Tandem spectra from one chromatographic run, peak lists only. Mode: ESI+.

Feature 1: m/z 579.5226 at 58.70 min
135.057 (14), 151.052 (8), 239.171 (45), 240.187 (54), 241.189 (10), 247.194 (17), 248.184 (22), 265.212 (85), 266.202 (100), 267.206 (32), 313.274 (9), 314.273 (16), 315.267 (8), 321.277 (10), 322.315 (18), 323.256 (8), 504.538 (9), 505.541 (10)

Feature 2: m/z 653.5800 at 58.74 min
263.252 (16), 313.347 (21), 341.390 (31), 355.308 (64), 356.366 (71), 379.345 (69), 380.307 (100), 397.464 (13), 408.368 (18), 548.581 (32), 575.978 (15), 576.681 (59), 590.686 (14), 593.311 (13), 595.540 (13), 623.753 (16), 635.605 (63), 636.613 (40)

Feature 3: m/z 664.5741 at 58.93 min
287.331 (5), 288.238 (7), 289.267 (4), 309.304 (5), 311.350 (5), 341.321 (21), 342.332 (41), 343.315 (26), 362.280 (5), 363.280 (4), 551.375 (3), 552.401 (16), 607.535 (13), 608.490 (100), 629.596 (23), 646.670 (13), 647.648 (92)

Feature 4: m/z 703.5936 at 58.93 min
184.072 (100), 313.273 (4), 314.275 (3), 339.288 (23), 340.291 (23), 364.258 (3)

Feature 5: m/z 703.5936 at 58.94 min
184.013 (45), 314.350 (3), 339.259 (26), 340.285 (28), 364.273 (100), 365.268 (95), 390.239 (20), 391.287 (22), 605.622 (5), 643.623 (4), 685.599 (52), 686.430 (6)

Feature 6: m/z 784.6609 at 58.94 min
146.981 (100), 184.072 (44), 441.235 (5), 579.531 (45), 601.512 (55), 725.500 (16)

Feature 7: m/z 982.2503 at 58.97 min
250.895 (9), 267.003 (28), 280.987 (59), 297.025 (9), 324.989 (12), 340.998 (52), 355.058 (100), 371.057 (98), 415.167 (11), 429.101 (53), 431.274 (15), 433.278 (58), 434.258 (7), 445.077 (83), 503.187 (23), 519.105 (24), 963.886 (20), 964.903 (12)

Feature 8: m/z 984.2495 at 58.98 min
266.999 (42), 281.127 (52), 282.103 (38), 283.045 (31), 341.037 (39), 342.135 (35), 355.079 (96), 356.098 (79), 357.114 (69), 371.182 (96), 372.100 (46), 373.162 (55), 429.133 (74), 431.135 (32), 445.191 (100), 446.204 (39), 447.093 (45), 521.205 (31)

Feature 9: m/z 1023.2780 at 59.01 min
718.643 (42), 739.801 (54), 744.013 (41), 757.788 (37), 767.795 (38), 790.844 (50), 834.867 (55), 842.867 (38), 847.683 (52), 861.936 (43), 874.904 (38), 918.198 (50), 920.034 (43), 926.008 (48), 950.757 (40), 959.153 (37), 1005.233 (100), 1005.896 (70)

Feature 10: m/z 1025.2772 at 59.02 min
272.157 (15), 414.267 (26), 491.347 (26), 568.441 (15), 570.006 (14), 623.363 (24), 666.368 (15), 757.589 (33), 816.160 (15), 842.889 (22), 853.766 (27), 911.560 (36), 937.501 (17), 964.017 (33), 965.486 (36), 981.281 (18), 1006.907 (100), 1007.861 (21)

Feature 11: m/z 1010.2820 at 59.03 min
267.174 (55), 280.979 (34), 333.325 (42), 356.060 (39), 371.183 (43), 372.143 (63), 415.057 (35), 445.084 (92), 519.554 (46), 728.426 (37), 729.613 (61), 810.794 (47), 853.735 (35), 929.889 (42), 949.193 (34), 951.690 (79), 993.172 (36), 994.118 (100)

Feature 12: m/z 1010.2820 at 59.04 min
267.034 (22), 281.055 (30), 341.003 (30), 355.050 (67), 370.983 (61), 403.352 (30), 429.145 (32), 431.227 (23), 432.307 (22), 433.349 (22), 445.109 (100), 519.269 (23), 727.465 (28), 728.576 (58), 949.778 (25), 950.694 (26), 991.956 (86), 992.970 (34)

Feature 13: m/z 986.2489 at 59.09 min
281.258 (43), 342.057 (36), 355.180 (54), 356.074 (72), 357.168 (60), 358.099 (47), 373.168 (100), 429.377 (35), 431.141 (51), 445.354 (41), 447.244 (42), 520.477 (35), 824.829 (41), 884.841 (47), 926.579 (40), 944.454 (39), 968.117 (96), 968.997 (59)

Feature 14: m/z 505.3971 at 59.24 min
123.004 (5), 295.293 (6), 374.293 (6), 387.404 (6), 417.196 (5), 419.321 (5), 429.384 (5), 443.401 (7), 445.439 (17), 447.454 (15), 455.519 (13), 459.535 (8), 460.457 (34), 461.240 (6), 475.317 (7), 487.510 (100), 488.428 (26), 496.732 (15)

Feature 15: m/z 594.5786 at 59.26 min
521.464 (3), 531.527 (5), 534.424 (4), 549.544 (15), 576.003 (4), 576.637 (100), 577.471 (11)

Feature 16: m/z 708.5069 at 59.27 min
184.072 (18), 185.076 (4), 439.201 (4), 495.263 (62), 551.325 (100), 607.388 (67), 663.449 (18)

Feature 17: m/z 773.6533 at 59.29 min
183.993 (100), 632.617 (28), 713.652 (3), 755.687 (15)

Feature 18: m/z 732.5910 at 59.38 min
184.041 (44), 340.300 (5), 364.252 (10), 365.273 (15), 366.276 (7), 368.309 (5), 369.342 (4), 392.316 (12), 393.297 (20), 394.314 (12), 591.598 (100), 592.260 (4), 714.635 (12)

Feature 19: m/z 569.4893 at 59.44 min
159.147 (5), 173.086 (5), 177.114 (10), 187.094 (7), 189.164 (9), 197.152 (8), 211.108 (10), 215.153 (31), 243.136 (8), 267.158 (66), 285.179 (87), 303.254 (17), 325.296 (5), 506.477 (9), 513.356 (20), 524.632 (8), 551.458 (100), 552.449 (15)

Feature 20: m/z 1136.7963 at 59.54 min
614.836 (4), 632.706 (33), 650.426 (9), 655.213 (5), 776.235 (4), 784.253 (7), 794.617 (8), 810.788 (8), 812.778 (4), 852.764 (4), 956.929 (7), 971.396 (4), 974.459 (13), 1076.946 (9), 1101.445 (8), 1118.842 (100), 1119.916 (9), 1127.336 (4)

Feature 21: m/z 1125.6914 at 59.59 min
103.035 (6), 161.797 (5), 200.863 (5), 348.053 (4), 353.429 (5), 446.788 (5), 596.707 (5), 644.855 (5), 648.327 (5), 731.265 (12), 787.322 (42), 843.388 (100), 899.450 (63), 952.211 (4), 955.514 (29), 1119.011 (6)

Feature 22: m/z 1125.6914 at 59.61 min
782.903 (4), 810.670 (6), 843.443 (6), 899.649 (23), 955.017 (3), 955.629 (75), 956.286 (5), 1011.681 (100), 1012.500 (4), 1040.612 (4), 1064.982 (5), 1066.189 (5), 1067.875 (34), 1069.041 (5), 1081.534 (6), 1107.192 (3), 1108.028 (11)

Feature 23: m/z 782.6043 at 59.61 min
146.981 (17), 184.072 (100), 361.272 (4), 362.275 (6), 363.279 (4), 389.304 (7), 390.307 (14), 391.310 (9), 393.334 (21), 577.516 (8), 599.496 (19), 641.584 (35), 723.470 (10), 723.575 (6)

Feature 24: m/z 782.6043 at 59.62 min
184.055 (4), 390.338 (15), 392.333 (7), 393.370 (13), 394.341 (4), 420.383 (6), 421.390 (10), 422.376 (6), 599.595 (4), 641.662 (100), 722.654 (15), 723.588 (35), 764.693 (8)

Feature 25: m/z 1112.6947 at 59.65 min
99.939 (4), 731.265 (14), 787.327 (52), 843.390 (100), 899.452 (63), 955.514 (23), 1011.577 (4)

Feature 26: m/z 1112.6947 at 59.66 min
899.547 (9), 955.622 (46), 1011.667 (100), 1012.557 (4), 1067.716 (71), 1068.513 (4)

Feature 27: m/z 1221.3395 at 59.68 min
355.130 (8), 576.293 (8), 603.258 (7), 696.844 (15), 756.713 (17), 907.873 (9), 914.824 (10), 1007.058 (9), 1011.857 (15), 1091.227 (11), 1122.780 (9), 1160.011 (8), 1162.206 (20), 1180.184 (10), 1187.343 (100), 1204.111 (25), 1205.113 (15), 1206.165 (8)

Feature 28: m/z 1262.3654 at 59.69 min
686.365 (10), 818.032 (7), 823.937 (9), 826.274 (11), 864.269 (10), 903.624 (8), 956.805 (28), 978.621 (9), 979.797 (10), 995.069 (11), 1013.837 (8), 1174.919 (9), 1196.239 (8), 1203.087 (19), 1232.765 (14), 1242.634 (15), 1244.833 (100), 1245.853 (69)

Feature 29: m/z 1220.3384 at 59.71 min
249.122 (8), 280.982 (6), 340.999 (6), 355.162 (8), 371.112 (5), 415.246 (7), 429.175 (22), 445.075 (5), 503.110 (35), 592.467 (12), 740.801 (11), 883.912 (5), 1077.745 (7), 1096.881 (5), 1108.661 (10), 1169.329 (7), 1184.191 (7), 1185.344 (100)

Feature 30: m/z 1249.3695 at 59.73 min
265.086 (14), 267.096 (21), 341.133 (26), 355.168 (51), 356.254 (25), 357.260 (40), 429.250 (33), 430.161 (17), 431.331 (17), 503.204 (93), 504.139 (19), 806.552 (38), 824.724 (21), 827.798 (20), 949.469 (20), 962.899 (14), 1187.471 (100), 1193.238 (28)

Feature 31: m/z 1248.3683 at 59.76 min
281.134 (17), 325.040 (26), 327.039 (10), 341.092 (41), 355.141 (78), 371.154 (20), 415.086 (7), 429.164 (100), 445.223 (18), 502.989 (50), 593.419 (6), 730.881 (8), 874.056 (6), 886.072 (8), 956.867 (8), 1024.207 (11), 1185.343 (78), 1230.158 (9)

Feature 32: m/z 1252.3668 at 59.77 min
281.034 (46), 282.938 (29), 326.162 (26), 341.066 (40), 355.024 (100), 356.093 (26), 373.224 (33), 430.133 (57), 432.263 (39), 433.284 (31), 446.180 (75), 808.501 (33), 912.922 (60), 1001.270 (26), 1046.053 (38), 1173.390 (39), 1189.499 (34), 1190.203 (44)

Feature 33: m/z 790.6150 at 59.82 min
184.026 (82), 185.023 (20), 186.014 (6), 605.632 (100), 649.640 (6), 747.587 (4)

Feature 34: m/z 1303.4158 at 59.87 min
402.484 (6), 479.930 (8), 636.122 (7), 834.898 (7), 934.974 (9), 996.945 (33), 997.990 (100), 1014.156 (11), 1017.408 (11), 1020.753 (9), 1029.916 (7), 1092.197 (6), 1129.275 (5), 1142.860 (10), 1159.882 (6), 1266.564 (7), 1285.916 (14), 1286.979 (12)

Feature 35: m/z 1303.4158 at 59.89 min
506.290 (4), 791.589 (5), 809.514 (9), 811.885 (5), 823.553 (5), 911.869 (14), 922.682 (4), 968.489 (5), 977.779 (9), 995.825 (21), 996.905 (100), 1021.585 (7), 1115.560 (7), 1227.824 (6), 1240.177 (7), 1245.900 (11), 1284.928 (8), 1286.219 (19)

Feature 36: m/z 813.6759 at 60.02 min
184.018 (100), 184.907 (8), 627.558 (6), 628.614 (53), 629.693 (5), 651.725 (9), 726.684 (3), 752.691 (5), 753.614 (26), 754.611 (12), 794.819 (4), 795.854 (15)

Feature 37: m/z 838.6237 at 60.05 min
184.016 (41), 651.627 (3), 652.703 (5), 653.637 (100), 654.637 (11), 655.614 (4), 756.612 (6), 761.578 (4), 777.797 (8), 778.674 (84), 779.654 (36), 780.569 (4), 791.636 (8), 820.746 (3)

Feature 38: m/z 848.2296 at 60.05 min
146.981 (5), 184.072 (57), 185.076 (4), 223.062 (3), 237.078 (100), 311.096 (4), 355.069 (3), 664.598 (27), 665.609 (4), 706.579 (4), 788.585 (5)

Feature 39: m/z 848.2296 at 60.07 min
184.050 (8), 207.043 (9), 237.061 (100), 311.110 (16), 341.072 (6), 355.121 (13), 371.190 (13), 429.191 (10), 445.209 (12), 459.243 (6), 533.259 (6), 706.738 (6), 707.677 (27), 787.808 (6), 788.679 (54), 789.696 (34), 804.741 (6), 829.790 (7)

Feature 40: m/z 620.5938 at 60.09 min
426.223 (5), 427.029 (11), 560.632 (7), 562.556 (3), 575.535 (13), 584.686 (3), 585.512 (5), 602.632 (100), 603.507 (30)

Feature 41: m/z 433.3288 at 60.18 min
99.089 (18), 127.086 (60), 141.043 (61), 149.002 (23), 208.909 (5), 210.977 (5), 275.117 (100), 289.148 (98), 293.163 (31), 307.191 (28), 319.020 (6), 320.968 (49), 321.993 (5), 322.935 (34), 345.078 (5), 377.212 (5), 415.398 (23), 416.357 (11)

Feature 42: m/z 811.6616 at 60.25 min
184.025 (59), 627.574 (15), 628.584 (16), 751.604 (100), 752.579 (85), 793.797 (11)

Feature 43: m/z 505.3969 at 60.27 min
221.207 (6), 281.053 (8), 283.107 (10), 417.275 (9), 442.243 (7), 444.277 (6), 445.487 (11), 446.462 (8), 447.326 (18), 449.263 (6), 459.430 (9), 460.337 (30), 461.454 (9), 469.575 (7), 486.520 (6), 487.470 (100), 488.391 (23), 496.831 (18)

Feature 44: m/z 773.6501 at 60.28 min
184.015 (100), 632.669 (14), 755.664 (20)

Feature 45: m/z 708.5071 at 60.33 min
184.072 (19), 185.076 (6), 439.201 (4), 495.264 (58), 551.326 (100), 607.388 (65), 663.450 (17)

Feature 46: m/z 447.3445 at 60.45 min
85.082 (17), 99.079 (13), 141.060 (65), 149.026 (6), 289.058 (100), 307.113 (29)

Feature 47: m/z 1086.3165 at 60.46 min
266.988 (12), 281.114 (18), 324.987 (6), 341.167 (9), 355.043 (54), 371.148 (8), 429.200 (48), 445.245 (9), 503.098 (31), 577.144 (8), 697.543 (5), 1021.364 (6), 1035.823 (6), 1037.267 (100), 1037.944 (5), 1051.353 (35), 1067.955 (11), 1069.038 (5)

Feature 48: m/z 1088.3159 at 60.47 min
281.110 (14), 341.084 (10), 355.108 (29), 356.083 (15), 357.114 (18), 371.225 (10), 429.084 (27), 430.116 (13), 431.152 (10), 503.225 (18), 504.217 (23), 505.106 (11), 578.240 (8), 602.407 (11), 1038.206 (19), 1039.301 (100), 1052.751 (25), 1053.514 (27)

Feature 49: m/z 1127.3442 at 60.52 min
498.357 (36), 549.966 (63), 564.170 (53), 574.697 (46), 611.613 (42), 613.613 (36), 656.709 (68), 793.981 (44), 837.989 (38), 870.737 (43), 927.779 (49), 931.070 (37), 960.051 (52), 1067.983 (72), 1068.741 (100), 1081.931 (75), 1109.182 (68), 1109.792 (40)

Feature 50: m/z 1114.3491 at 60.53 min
267.153 (7), 281.109 (21), 341.034 (15), 342.058 (6), 355.092 (40), 356.083 (25), 371.127 (12), 429.189 (16), 430.129 (7), 503.130 (15), 504.149 (18), 578.209 (8), 1038.190 (27), 1052.356 (17), 1068.756 (6), 1069.792 (100), 1070.805 (9), 1071.747 (7)

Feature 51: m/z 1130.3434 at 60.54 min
295.255 (48), 357.117 (26), 398.950 (42), 505.199 (48), 520.469 (48), 581.638 (47), 584.620 (27), 631.425 (41), 813.578 (48), 957.938 (60), 989.266 (28), 1045.698 (26), 1070.102 (31), 1071.037 (97), 1098.469 (34), 1103.460 (48), 1111.915 (100), 1112.944 (94)

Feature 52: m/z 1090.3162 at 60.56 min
90.020 (54), 99.099 (58), 121.069 (100), 127.134 (60), 138.165 (52), 169.029 (55), 247.258 (48), 250.038 (83), 291.274 (59), 305.806 (51), 322.907 (71), 412.379 (65), 443.438 (56), 469.745 (57), 669.910 (68), 811.479 (67), 965.311 (66), 1076.146 (57)

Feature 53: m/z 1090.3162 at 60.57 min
283.121 (16), 355.135 (13), 356.215 (9), 357.120 (24), 371.382 (16), 432.143 (12), 504.208 (14), 505.234 (20), 507.236 (8), 683.435 (8), 1025.281 (10), 1027.439 (9), 1041.148 (100), 1052.617 (10), 1053.833 (18), 1055.358 (34), 1068.734 (9), 1072.153 (17)

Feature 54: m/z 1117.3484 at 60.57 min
281.155 (53), 355.121 (93), 356.074 (100), 357.177 (57), 358.191 (31), 429.200 (36), 430.167 (30), 431.068 (39), 432.020 (22), 446.307 (20), 503.261 (34), 504.258 (74), 505.192 (37), 506.128 (34), 1040.273 (99), 1053.237 (23), 1054.414 (76), 1071.918 (31)

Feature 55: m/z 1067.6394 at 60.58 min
99.939 (6), 787.327 (16), 843.390 (87), 899.453 (100), 955.515 (93), 1011.576 (15)

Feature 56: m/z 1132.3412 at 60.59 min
469.409 (43), 548.419 (45), 605.678 (75), 628.715 (76), 638.549 (42), 685.550 (67), 687.625 (46), 723.707 (75), 738.739 (40), 798.777 (39), 843.059 (37), 875.677 (41), 919.048 (40), 1042.741 (56), 1072.693 (57), 1114.009 (100), 1114.983 (53), 1115.811 (47)

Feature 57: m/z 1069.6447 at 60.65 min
93.933 (4), 788.329 (9), 789.332 (13), 843.392 (7), 844.392 (43), 845.396 (73), 899.450 (4), 900.454 (40), 901.458 (93), 956.518 (27), 957.520 (100), 1013.581 (19)

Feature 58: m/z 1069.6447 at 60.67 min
956.745 (6), 957.619 (16), 1012.647 (22), 1013.638 (100), 1014.655 (4)

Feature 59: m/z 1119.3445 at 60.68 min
264.159 (31), 355.070 (34), 356.050 (17), 357.035 (41), 505.150 (16), 507.110 (18), 614.749 (67), 632.818 (100), 633.681 (36), 794.931 (30), 956.954 (29), 957.884 (25), 1042.228 (54), 1056.332 (22), 1060.901 (17), 1070.819 (16), 1101.031 (42), 1102.127 (17)

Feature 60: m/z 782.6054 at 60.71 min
184.007 (10), 264.239 (5), 363.319 (5), 364.261 (10), 390.314 (13), 391.376 (34), 392.316 (85), 393.302 (12), 419.402 (5), 420.353 (19), 421.343 (7), 599.563 (8), 601.680 (10), 602.695 (4), 641.654 (100), 722.609 (16), 723.569 (51), 764.688 (23)

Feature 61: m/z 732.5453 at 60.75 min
184.027 (100), 364.301 (7), 365.287 (8), 366.292 (5), 392.349 (6), 393.423 (10), 394.426 (6), 591.646 (86), 675.287 (5), 676.301 (50), 677.268 (11), 714.686 (11), 715.631 (3)

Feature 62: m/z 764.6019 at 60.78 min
183.999 (100), 184.992 (27), 185.984 (9), 579.648 (5), 623.559 (13), 639.769 (6), 640.653 (9), 665.505 (5), 719.804 (4), 746.696 (4)

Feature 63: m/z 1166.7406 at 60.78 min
99.939 (3), 100.112 (25), 787.331 (4), 843.389 (31), 899.451 (62), 955.513 (100), 1011.574 (37), 1067.642 (5)

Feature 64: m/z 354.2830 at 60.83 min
103.050 (100), 175.092 (68), 336.372 (8), 337.231 (27)

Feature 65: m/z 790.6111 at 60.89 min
184.001 (100), 185.010 (29), 186.041 (11), 605.609 (53), 649.543 (10), 747.581 (6), 771.677 (4), 772.805 (6)

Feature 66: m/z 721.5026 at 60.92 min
184.032 (100), 185.068 (17), 578.640 (3), 580.707 (6), 661.544 (4), 663.714 (4), 675.749 (5), 676.751 (7), 703.745 (7)

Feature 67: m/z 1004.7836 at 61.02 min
624.693 (66), 625.681 (86), 673.551 (17), 723.555 (21), 773.756 (22), 810.691 (39), 836.263 (15), 836.874 (16), 869.932 (18), 923.770 (21), 928.795 (16), 941.930 (41), 944.865 (38), 945.799 (30), 946.742 (19), 972.822 (15), 986.956 (100), 987.839 (16)

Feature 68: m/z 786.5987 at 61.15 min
183.977 (100), 184.855 (6), 601.534 (6), 602.557 (7), 644.741 (4), 645.638 (15), 725.620 (5), 726.587 (49), 727.551 (22), 731.404 (4), 767.828 (5), 768.747 (10)

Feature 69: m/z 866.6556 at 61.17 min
183.962 (100), 628.510 (6), 681.597 (34), 683.687 (3), 779.618 (5), 781.773 (5), 784.663 (13), 806.802 (4), 807.789 (8), 808.710 (6), 848.794 (10), 849.690 (3)

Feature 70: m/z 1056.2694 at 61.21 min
250.964 (10), 265.045 (6), 266.950 (35), 280.991 (32), 324.958 (22), 340.988 (60), 355.003 (100), 371.099 (77), 415.093 (8), 429.024 (61), 429.807 (5), 445.073 (77), 503.197 (19), 519.219 (21), 774.643 (6), 835.811 (6), 996.719 (6), 1038.096 (17)

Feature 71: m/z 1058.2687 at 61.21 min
250.888 (40), 266.962 (35), 281.031 (62), 341.040 (54), 342.043 (29), 355.046 (100), 356.004 (61), 357.023 (61), 371.052 (94), 372.107 (41), 373.068 (55), 429.151 (75), 430.121 (34), 431.121 (40), 445.062 (97), 446.082 (66), 447.085 (66), 519.303 (25)

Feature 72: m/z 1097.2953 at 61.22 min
429.681 (19), 510.512 (24), 627.593 (19), 629.478 (21), 699.947 (19), 738.631 (19), 783.502 (22), 809.959 (25), 812.239 (20), 836.007 (29), 839.947 (35), 869.973 (24), 939.957 (21), 942.707 (18), 1025.158 (22), 1056.644 (20), 1080.121 (65), 1081.041 (100)

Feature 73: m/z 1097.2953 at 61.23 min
769.787 (27), 771.502 (27), 809.869 (29), 811.596 (29), 835.764 (88), 845.553 (21), 935.822 (37), 937.547 (21), 979.784 (23), 1008.909 (23), 1012.375 (33), 1035.235 (32), 1037.253 (34), 1038.022 (54), 1038.794 (41), 1061.970 (25), 1078.979 (81), 1079.998 (100)

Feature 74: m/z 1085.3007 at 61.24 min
266.915 (14), 281.013 (18), 341.017 (20), 355.124 (59), 356.097 (15), 371.089 (40), 372.199 (55), 445.205 (29), 446.111 (19), 488.486 (14), 519.170 (22), 577.571 (26), 603.704 (16), 836.716 (14), 855.912 (14), 1022.007 (20), 1067.065 (100), 1068.245 (60)

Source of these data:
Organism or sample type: Mus musculus
Acquired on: LTQ Orbitrap Velos Pro
Study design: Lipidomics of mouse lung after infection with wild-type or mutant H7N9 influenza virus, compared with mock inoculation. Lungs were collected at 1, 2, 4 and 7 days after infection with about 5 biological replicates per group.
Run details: method: lipidomics LC-MS/MS positive mode, LTQ Orbitrap Velos Pro; material: lung; time: 1 days
Dataset: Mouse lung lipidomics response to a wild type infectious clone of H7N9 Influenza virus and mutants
